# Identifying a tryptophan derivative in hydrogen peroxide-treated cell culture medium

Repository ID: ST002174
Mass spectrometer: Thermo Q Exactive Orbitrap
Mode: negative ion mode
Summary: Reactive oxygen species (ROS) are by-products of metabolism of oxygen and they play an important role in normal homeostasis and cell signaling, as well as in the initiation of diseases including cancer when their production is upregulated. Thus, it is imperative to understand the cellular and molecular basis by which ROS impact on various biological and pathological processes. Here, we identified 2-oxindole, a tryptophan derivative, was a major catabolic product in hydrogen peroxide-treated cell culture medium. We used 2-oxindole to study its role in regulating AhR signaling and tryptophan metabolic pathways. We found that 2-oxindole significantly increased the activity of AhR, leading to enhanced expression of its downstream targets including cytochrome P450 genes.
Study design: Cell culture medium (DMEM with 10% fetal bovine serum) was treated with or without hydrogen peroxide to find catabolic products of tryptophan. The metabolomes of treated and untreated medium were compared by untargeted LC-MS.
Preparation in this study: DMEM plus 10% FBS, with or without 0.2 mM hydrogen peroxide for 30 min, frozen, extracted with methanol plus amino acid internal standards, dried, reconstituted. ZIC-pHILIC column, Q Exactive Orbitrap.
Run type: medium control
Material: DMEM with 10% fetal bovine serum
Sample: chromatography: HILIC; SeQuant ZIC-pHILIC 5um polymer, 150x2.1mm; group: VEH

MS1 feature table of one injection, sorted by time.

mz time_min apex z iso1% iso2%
134.035 19.27 3.1e4 - - -
94.997 19.37 5.1e4 - - -
93.018 19.48 5.7e4 - - -
94.962 19.48 4.2e4 - - -
114.935 19.57 1.0e5 - - -
94.997 19.57 4.8e4 - - -
194.939 19.57 4.3e4 - - -
94.996 19.64 5.0e4 - - -
131.035 19.67 2.8e4 - - -
91.029 19.67 2.7e4 - - -
91.005 19.81 2.3e4 - - -
94.963 19.83 4.8e4 - - -
93.018 19.90 6.0e4 - - -
91.039 19.94 1.3e5 - - -
120.971 19.94 6.8e4 - - -
94.996 19.96 5.1e4 - - -
91.036 19.96 2.3e4 - - -
83.024 20.03 8.4e4 - - -
235.079 20.03 2.2e4 - - -
195.086 20.05 6.9e4 - - -
182.109 20.08 4.1e4 - - -
245.087 20.08 2.5e4 - - -
131.082 20.10 9.0e4 - - -
138.092 20.10 8.3e4 - - -
205.094 20.12 7.5e4 - - -
148.051 20.12 4.4e4 - - -
120.056 20.12 3.3e4 - - -
110.035 20.12 3.0e4 - - -
150.066 20.12 2.6e4 - - -
93.018 20.16 5.5e4 - - -
194.939 20.16 3.4e4 - - -
94.963 20.23 4.6e4 - - -
94.996 20.27 5.1e4 - - -
94.962 20.34 4.9e4 - - -
109.040 20.36 1.2e5 - - -
83.024 20.36 1.2e5 - - -
132.056 20.36 6.7e4 - - -
122.035 20.36 6.4e4 - - -
145.051 20.36 6.0e4 - - -
131.035 20.36 5.7e4 - - -
163.062 20.36 5.4e4 - - -
136.051 20.36 5.2e4 - - -
121.051 20.36 3.8e4 - - -
108.019 20.36 3.5e4 - - -
134.035 20.36 3.4e4 - - -
149.046 20.36 3.1e4 - - -
175.062 20.36 2.9e4 - - -
130.040 20.36 2.7e4 - - -
105.045 20.36 2.5e4 - - -
91.005 20.36 2.2e4 - - -
159.067 20.36 2.2e4 - - -
91.029 20.43 5.1e4 - - -
168.948 20.48 2.6e4 - - -
91.039 20.50 1.3e5 - - -
93.018 20.50 6.5e4 - - -
133.051 20.52 2.9e4 - - -
68.013 20.52 2.7e4 - - -
186.078 20.52 2.1e4 - - -
194.939 20.61 4.6e4 - - -
150.937 20.61 2.4e4 - - -
94.996 20.64 4.8e4 - - -
75.993 20.68 3.2e4 - - -
91.039 20.75 1.3e5 - - -
93.018 20.75 5.3e4 - - -
91.029 20.75 2.5e4 - - -
131.035 20.75 2.4e4 - - -
91.039 20.85 1.3e5 - - -
98.966 20.91 4.6e4 - - -
148.961 20.91 4.5e4 - - -
91.039 21.10 1.4e5 - - -
172.916 21.15 2.1e4 - - -
93.018 21.19 5.3e4 - - -
93.018 21.26 5.8e4 - - -
94.997 21.28 4.8e4 - - -
94.963 21.28 4.5e4 - - -
107.035 21.42 6.3e4 - - -
92.024 21.44 5.1e4 - - -
94.963 21.47 4.7e4 - - -
134.960 21.51 3.5e4 - - -
93.018 21.63 5.4e4 - - -
406.903 21.74 1.2e5 - - -
174.954 21.79 6.4e4 - - -
172.916 21.79 2.1e4 - - -
93.018 21.81 5.4e4 - - -
91.005 21.81 2.5e4 - - -
407.902 21.91 2.6e4 - - -
93.018 22.00 6.3e4 - - -
93.018 22.09 5.6e4 - - -
188.954 22.11 2.8e4 - - -
93.018 22.23 5.9e4 - - -
93.018 22.32 5.7e4 - - -
194.939 22.37 3.6e4 - - -
94.997 22.39 4.7e4 - - -
212.834 22.44 2.2e4 - - -
314.886 22.46 3.7e4 - - -
92.024 22.53 7.0e4 - - -
122.035 22.53 5.1e4 - - -
145.051 22.53 4.4e4 - - -
148.051 22.53 3.9e4 - - -
136.051 22.53 3.8e4 - - -
108.019 22.53 3.5e4 - - -
134.035 22.53 2.8e4 - - -
107.043 22.53 2.7e4 - - -
120.056 22.53 2.6e4 - - -
328.925 22.57 9.4e4 - - -
91.029 22.69 3.3e4 - - -
121.051 22.71 2.9e4 - - -
133.051 22.71 2.1e4 - - -
107.035 22.74 1.7e5 - - -
163.062 22.74 4.4e4 - - -
132.056 22.74 4.2e4 - - -
131.035 22.74 3.5e4 - - -
150.066 22.74 2.1e4 - - -
174.954 22.87 5.3e4 - - -
91.037 22.92 2.4e4 - - -
194.939 23.04 3.4e4 - - -
91.005 23.04 2.4e4 - - -
392.864 23.04 2.3e4 - - -
154.959 23.06 5.8e4 - - -
174.955 23.06 4.3e4 - - -
114.935 23.10 9.1e4 - - -
94.996 23.10 4.8e4 - - -
250.948 23.13 8.5e4 - - -
91.039 23.15 1.5e5 - - -
93.018 23.15 5.8e4 - - -
132.867 23.17 3.1e4 - - -
203.834 23.17 2.1e4 - - -
80.964 23.20 7.0e4 - - -
172.970 23.24 1.7e5 - - -
93.018 23.29 6.3e4 - - -
114.935 23.31 9.2e4 - - -
214.833 23.31 2.1e4 - - -
254.919 23.40 4.8e4 - - -
93.018 23.50 6.2e4 - - -
156.907 23.57 5.3e4 - - -
94.997 23.57 4.2e4 - - -
83.024 23.59 1.1e5 - - -
118.008 23.59 6.1e4 - - -
163.062 23.59 4.3e4 - - -
132.056 23.59 4.3e4 - - -
121.051 23.59 2.8e4 - - -
124.051 23.59 2.7e4 - - -
137.035 23.59 2.5e4 - - -
95.024 23.59 2.4e4 - - -
175.062 23.59 2.1e4 - - -
98.966 23.64 4.0e4 - - -
114.935 23.66 7.7e4 - - -
107.035 23.68 1.6e5 - - -
92.024 23.68 6.8e4 - - -
122.035 23.68 6.1e4 - - -
136.051 23.68 4.6e4 - - -
145.051 23.68 4.4e4 - - -
148.051 23.68 4.2e4 - - -
131.035 23.68 3.7e4 - - -
110.035 23.68 2.9e4 - - -
108.019 23.68 2.9e4 - - -
134.035 23.68 2.6e4 - - -
150.066 23.68 2.4e4 - - -
105.045 23.68 2.4e4 - - -
149.046 23.68 2.2e4 - - -
91.029 23.71 3.7e4 - - -
91.005 23.73 2.4e4 - - -
200.898 23.75 2.6e4 - - -
94.997 23.77 4.1e4 - - -
121.939 23.77 2.2e4 - - -
160.909 23.82 7.7e4 - - -
98.966 23.82 4.0e4 - - -
91.029 23.87 2.1e4 - - -
91.039 23.89 1.6e5 1 3 -
93.018 23.91 6.2e4 - - -
98.966 23.96 4.2e4 - - -
91.029 23.96 2.9e4 - - -
174.954 23.98 2.8e4 - - -
98.966 24.05 4.0e4 - - -
93.018 24.10 6.0e4 - - -
91.029 24.10 2.2e4 - - -
160.949 24.19 2.3e4 - - -
116.959 24.21 6.4e4 - - -
101.003 24.21 3.7e4 - - -
91.005 24.21 2.2e4 - - -
93.000 24.26 1.5e5 - - -
100.966 24.28 6.1e4 - - -
140.965 24.31 1.3e5 - - -
286.047 24.31 7.0e4 - - -
178.975 24.31 5.6e4 - - -
194.952 24.31 5.5e4 - - -
182.931 24.31 2.3e4 - - -
105.935 24.34 1.7e5 - - -
134.985 24.34 7.8e4 - - -
204.913 24.34 6.9e4 - - -
142.962 24.34 2.2e4 - - -
158.934 24.36 1.1e5 - - -
101.980 24.36 8.4e4 - - -
160.964 24.36 6.1e4 - - -
178.933 24.36 3.5e4 - - -
91.029 24.36 2.4e4 - - -
182.955 24.36 2.4e4 - - -
91.039 24.39 1.9e5 - - -
222.914 24.39 1.7e5 - - -
266.929 24.39 1.3e5 - - -
121.028 24.39 7.7e4 - - -
352.894 24.39 5.5e4 - - -
226.936 24.39 3.4e4 - - -
91.037 24.39 3.2e4 - - -
188.890 24.43 1.6e5 - - -
328.879 24.43 1.2e5 - - -
82.973 24.43 8.5e4 - - -
81.014 24.43 8.1e4 - - -
144.942 24.43 6.4e4 - - -
353.543 24.43 5.9e4 - - -
264.899 24.43 5.7e4 - - -
394.851 24.43 5.7e4 - - -
495.665 24.43 4.4e4 - - -
398.873 24.43 4.3e4 - - -
286.922 24.43 4.1e4 - - -
141.007 24.43 3.0e4 - - -
163.072 24.46 8.9e4 - - -
238.913 24.46 8.6e4 - - -
372.893 24.46 8.6e4 - - -
696.774 24.46 7.6e4 - - -
330.871 24.46 7.2e4 - - -
310.878 24.46 5.5e4 - - -
122.942 24.50 1.9e5 - - -
83.024 24.50 1.6e5 - - -
166.918 24.50 1.6e5 - - -
409.867 24.50 1.1e5 - - -
268.844 24.50 8.8e4 - - -
461.778 24.50 8.6e4 - - -
85.453 24.50 8.3e4 - - -
158.943 24.50 6.8e4 - - -
98.024 24.50 6.4e4 - - -
131.310 24.50 6.2e4 - - -
334.783 24.53 2.1e5 - - -
122.941 24.53 1.9e5 - - -
758.755 24.53 1.8e5 - - -
261.918 24.53 1.7e5 - - -
166.917 24.53 1.6e5 - - -
364.880 24.53 1.3e5 - - -
68.600 24.53 1.2e5 - - -
399.871 24.53 1.1e5 - - -
580.327 24.53 1.1e5 - - -
184.921 24.53 1.1e5 - - -
187.001 24.53 1.0e5 - - -
226.270 24.53 9.7e4 - - -
69.786 24.53 7.1e4 - - -
273.142 24.53 6.1e4 - - -
140.947 24.53 4.7e4 - - -
580.313 24.57 2.1e5 - - -
123.970 24.57 2.1e5 - - -
432.871 24.57 2.0e5 - - -
334.788 24.57 2.0e5 - - -
418.905 24.57 1.9e5 - - -
672.826 24.57 1.9e5 - - -
357.908 24.57 1.8e5 - - -
74.268 24.57 1.6e5 - - -
314.919 24.57 1.6e5 - - -
144.943 24.57 1.4e5 - - -
241.921 24.57 1.4e5 - - -
703.827 24.57 1.2e5 - - -
353.548 24.57 1.0e5 - - -
367.754 24.57 1.0e5 - - -
332.901 24.57 9.9e4 - - -
91.416 24.57 8.9e4 - - -
472.840 24.57 8.9e4 - - -
331.894 24.57 8.4e4 - - -
223.511 24.57 7.6e4 - - -
101.040 24.57 6.4e4 - - -
747.790 24.60 1.4e5 - - -
608.852 24.60 1.3e5 - - -
356.885 24.60 1.2e5 - - -
421.880 24.60 1.2e5 - - -
682.125 24.60 1.0e5 - - -
201.335 24.60 1.0e5 - - -
600.336 24.60 8.2e4 - - -
180.926 24.60 6.9e4 - - -
556.238 24.60 6.8e4 - - -
194.646 24.60 6.0e4 - - -
100.564 24.60 5.8e4 - - -
133.274 24.60 5.8e4 - - -
370.863 24.60 5.1e4 - - -
150.962 24.63 2.0e5 - - -
772.247 24.63 1.9e5 2 60 -
864.720 24.63 1.8e5 - - -
769.773 24.63 1.7e5 - - -
410.388 24.63 1.5e5 2 57 -
719.097 24.63 1.5e5 - - -
813.737 24.63 1.5e5 - - -
822.755 24.63 1.5e5 - - -
362.891 24.63 1.4e5 - - -
406.871 24.63 1.3e5 - - -
162.846 24.63 1.2e5 - - -
168.972 24.63 1.2e5 - - -
866.719 24.63 1.2e5 - - -
185.013 24.63 1.2e5 - - -
853.755 24.63 1.1e5 - - -
792.244 24.63 1.1e5 - - -
655.291 24.63 1.1e5 2 118 -
69.786 24.63 1.0e5 - - -
242.945 24.63 9.6e4 - - -
283.906 24.63 9.0e4 - - -
692.783 24.63 8.7e4 - - -
710.119 24.63 7.9e4 - - -
133.888 24.63 7.9e4 - - -
855.728 24.63 7.7e4 - - -
622.318 24.63 7.5e4 - - -
246.898 24.63 7.2e4 - - -
809.793 24.63 6.7e4 - - -
79.607 24.63 6.6e4 - - -
77.329 24.63 5.9e4 - - -
69.836 24.63 5.8e4 - - -
80.024 24.63 5.6e4 - - -
273.004 24.63 5.3e4 - - -
586.818 24.63 5.3e4 - - -
92.824 24.63 4.7e4 - - -
527.344 24.67 1.9e5 2 47 -
619.843 24.67 1.9e5 - - -
505.362 24.67 1.8e5 2 42 -
463.371 24.67 1.7e5 - - -
516.353 24.67 1.7e5 2 96 -
789.782 24.67 1.7e5 - - -
124.971 24.67 1.6e5 - - -
143.990 24.67 1.6e5 - - -
482.878 24.67 1.6e5 - - -
811.764 24.67 1.6e5 - - -
547.353 24.67 1.5e5 2 49 -
452.379 24.67 1.5e5 - - -
346.889 24.67 1.4e5 - - -
724.775 24.67 1.4e5 - - -
798.801 24.67 1.4e5 - - -
274.926 24.67 1.4e5 - - -
373.885 24.67 1.4e5 - - -
68.601 24.67 1.3e5 - - -
85.453 24.67 1.3e5 - - -
311.930 24.67 1.3e5 - - -
461.772 24.67 1.1e5 - - -
279.344 24.67 1.1e5 - - -
157.132 24.67 1.0e5 - - -
134.594 24.67 1.0e5 - - -
258.559 24.67 1.0e5 - - -
81.990 24.67 1.0e5 - - -
602.309 24.67 1.0e5 - - -
402.884 24.67 9.9e4 - - -
442.891 24.67 9.7e4 - - -
115.445 24.67 9.7e4 - - -
78.487 24.67 9.6e4 - - -
303.909 24.67 9.6e4 - - -
133.889 24.67 9.3e4 - - -
88.387 24.67 9.3e4 - - -
702.791 24.67 8.9e4 - - -
229.938 24.67 8.8e4 - - -
845.225 24.67 8.6e4 - - -
628.517 24.67 8.3e4 - - -
983.674 24.67 8.1e4 - - -
71.541 24.67 7.7e4 - - -
186.999 24.67 7.6e4 - - -
485.839 24.67 7.2e4 - - -
78.295 24.67 6.8e4 - - -
108.658 24.67 6.4e4 - - -
70.928 24.67 5.4e4 - - -
81.968 24.67 5.3e4 - - -
199.551 24.67 4.9e4 - - -
74.269 24.70 2.1e5 - - -
780.764 24.70 2.0e5 - - -
789.407 24.70 1.8e5 - - -
139.993 24.70 1.8e5 - - -
421.379 24.70 1.7e5 - - -
353.889 24.70 1.7e5 - - -
368.397 24.70 1.6e5 2 55 -
485.352 24.70 1.5e5 - - -
538.335 24.70 1.5e5 - - -
860.049 24.70 1.4e5 - - -
905.078 24.70 1.4e5 - - -
730.788 24.70 1.3e5 - - -
569.335 24.70 1.3e5 - - -
727.781 24.70 1.2e5 - - -
112.022 24.70 1.2e5 - - -
547.328 24.70 1.2e5 - - -
326.406 24.70 1.2e5 - - -
558.344 24.70 1.1e5 - - -
527.331 24.70 1.1e5 2 100 -
692.836 24.70 1.1e5 - - -
91.416 24.70 1.0e5 - - -
93.018 24.70 9.8e4 - - -
689.453 24.70 9.3e4 - - -
200.944 24.70 9.0e4 - - -
358.909 24.70 8.6e4 - - -
703.516 24.70 8.4e4 - - -
385.865 24.70 8.2e4 - - -
144.944 24.70 7.9e4 - - -
100.565 24.70 7.7e4 - - -
93.243 24.70 7.4e4 - - -
68.959 24.70 7.4e4 - - -
684.318 24.70 7.2e4 - - -
878.212 24.70 6.9e4 - - -
67.604 24.70 6.0e4 - - -
81.151 24.70 5.5e4 - - -
739.261 24.74 2.0e5 2 70 -
873.381 24.74 2.0e5 - - -
714.817 24.74 1.9e5 - - -
650.844 24.74 1.6e5 - - -
